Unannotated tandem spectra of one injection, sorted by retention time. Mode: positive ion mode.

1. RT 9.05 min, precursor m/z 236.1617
{(56.9650,999) (236.1613,441) (231.9950,402) (73.9912,70) (74.9753,67) (55.9347,61) (187.0279,42) (94.8988,29)}

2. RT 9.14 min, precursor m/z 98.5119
{(56.9651,999) (72.9370,254) (55.9347,225) (87.0038,52)}

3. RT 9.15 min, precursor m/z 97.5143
{(56.9650,999) (55.9347,187) (72.9371,182) (90.9476,111) (91.9234,95) (87.0040,24)}

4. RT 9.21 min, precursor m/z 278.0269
{(56.9651,999) (250.0056,741) (231.9950,662) (236.0712,180) (255.0112,148) (73.9913,114) (273.0211,90) (213.9847,59) (251.0090,30) (237.0754,24) (268.0166,23) (101.9321,22) (74.9752,21) (55.9348,20)}

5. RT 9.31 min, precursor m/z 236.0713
{(56.9651,999) (231.9949,368) (73.9914,150) (236.0710,149) (196.1704,65) (74.9754,38) (181.7796,36) (118.1540,33) (55.9347,30) (87.9707,29)}

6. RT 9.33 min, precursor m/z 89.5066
{(56.9651,999) (55.9347,726) (72.9371,507) (87.0040,55) (57.9351,48)}

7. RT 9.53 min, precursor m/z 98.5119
{(56.9650,999) (91.9253,330) (55.9347,119) (72.9371,114)}

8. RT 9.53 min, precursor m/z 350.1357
{(350.1363,999) (166.6808,56) (86.4608,54) (243.8755,52) (106.6072,46)}

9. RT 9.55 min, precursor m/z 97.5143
{(56.9651,999) (55.9346,183) (72.9372,157) (90.9478,78) (87.0040,69)}

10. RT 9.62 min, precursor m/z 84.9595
{(56.9651,999) (84.9598,239) (71.9520,182) (53.0026,80) (56.0804,35)}

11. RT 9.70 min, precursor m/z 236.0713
{(56.9651,999) (231.9949,551) (236.0713,230) (73.9915,71) (196.1685,54)}

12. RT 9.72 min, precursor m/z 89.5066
{(56.9651,999) (55.9347,648) (72.9371,594) (57.9352,52) (87.0040,49) (54.9376,22)}

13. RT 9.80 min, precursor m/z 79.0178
{(56.9651,999) (53.0025,214) (79.0212,107) (63.9978,95) (55.9349,48)}

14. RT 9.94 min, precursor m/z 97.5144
{(56.9651,999) (72.9370,201) (55.9347,179) (90.9478,105) (87.0042,65)}

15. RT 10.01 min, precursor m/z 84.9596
{(56.9651,999) (84.9596,300) (71.9520,111) (71.9893,46) (67.0300,43)}

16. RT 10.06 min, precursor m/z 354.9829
{(354.9835,999) (59.9905,513) (58.9330,214) (116.0525,127) (88.0216,119) (91.9219,88) (72.0808,84) (223.9777,67) (91.9269,65) (195.9465,62) (291.0402,60) (51.9403,55) (91.9126,54) (107.8589,52) (60.9114,49) (231.9976,44)}

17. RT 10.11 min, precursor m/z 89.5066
{(56.9651,999) (72.9371,728) (55.9347,682) (87.0042,246) (57.9350,62) (54.9377,32) (62.0763,30) (73.9454,30) (70.9417,29)}

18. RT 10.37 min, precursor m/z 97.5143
{(56.9651,999) (72.9370,166) (55.9347,155) (90.9477,72) (87.0040,44)}

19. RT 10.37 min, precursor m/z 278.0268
{(56.9651,999) (250.0056,671) (231.9949,524) (236.0714,216) (255.0110,113) (73.9913,68) (91.9227,29) (232.9986,25) (166.0177,25) (251.0097,25) (273.0203,24) (213.9846,24) (57.0703,22) (237.0737,20)}

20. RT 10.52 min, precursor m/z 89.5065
{(55.9347,999) (56.9651,926) (72.9372,772) (57.9350,62)}

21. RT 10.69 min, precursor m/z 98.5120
{(56.9650,999) (55.9346,307) (72.9370,165) (63.0604,68)}

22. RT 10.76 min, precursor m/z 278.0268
{(56.9651,999) (250.0056,750) (231.9950,660) (236.0714,208) (255.0109,142) (73.9914,66) (273.0222,65) (232.9987,34) (237.0736,34) (251.0079,32) (101.9320,24) (213.9830,24) (201.9440,23) (268.0159,21)}

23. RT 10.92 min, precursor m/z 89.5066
{(55.9347,999) (72.9371,850) (56.9651,836) (87.0041,76) (57.9351,55)}

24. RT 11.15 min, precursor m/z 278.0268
{(56.9651,999) (250.0055,671) (231.9951,661) (236.0709,218) (255.0116,103) (73.9913,73) (273.0204,68) (251.0091,42) (184.0281,32) (232.9985,30) (237.0749,29) (74.9753,26) (213.9839,25) (217.2612,24) (268.0171,24) (149.0235,21)}

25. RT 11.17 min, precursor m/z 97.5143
{(56.9651,999) (72.9371,174) (55.9346,127) (90.9475,81) (87.0040,64)}

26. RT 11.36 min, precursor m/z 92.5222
{(52.0186,999) (59.9305,248) (60.9579,159) (56.9651,100) (62.9295,79) (78.9435,71)}

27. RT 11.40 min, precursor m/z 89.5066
{(56.9651,999) (55.9347,894) (72.9372,744) (57.9350,151) (87.0041,57) (53.9395,37) (54.9377,37) (57.0393,34)}

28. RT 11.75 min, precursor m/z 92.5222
{(52.0185,999) (59.9305,248) (60.9579,123) (56.9651,66)}

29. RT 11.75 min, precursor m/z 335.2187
{(335.2192,999) (184.0741,42) (86.0961,26) (307.3843,21) (106.0530,21) (201.0366,20) (219.9430,20) (56.9651,20)}

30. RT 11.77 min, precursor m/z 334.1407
{(334.1412,999) (56.9649,26) (306.7530,14) (184.0741,13) (103.0355,12) (195.1451,12) (229.9014,12) (148.0966,11) (79.0542,10)}

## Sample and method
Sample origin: Homo sapiens
Acquired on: Q Exactive
Material: plasma
Clinical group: first episode psychosis
Dataset: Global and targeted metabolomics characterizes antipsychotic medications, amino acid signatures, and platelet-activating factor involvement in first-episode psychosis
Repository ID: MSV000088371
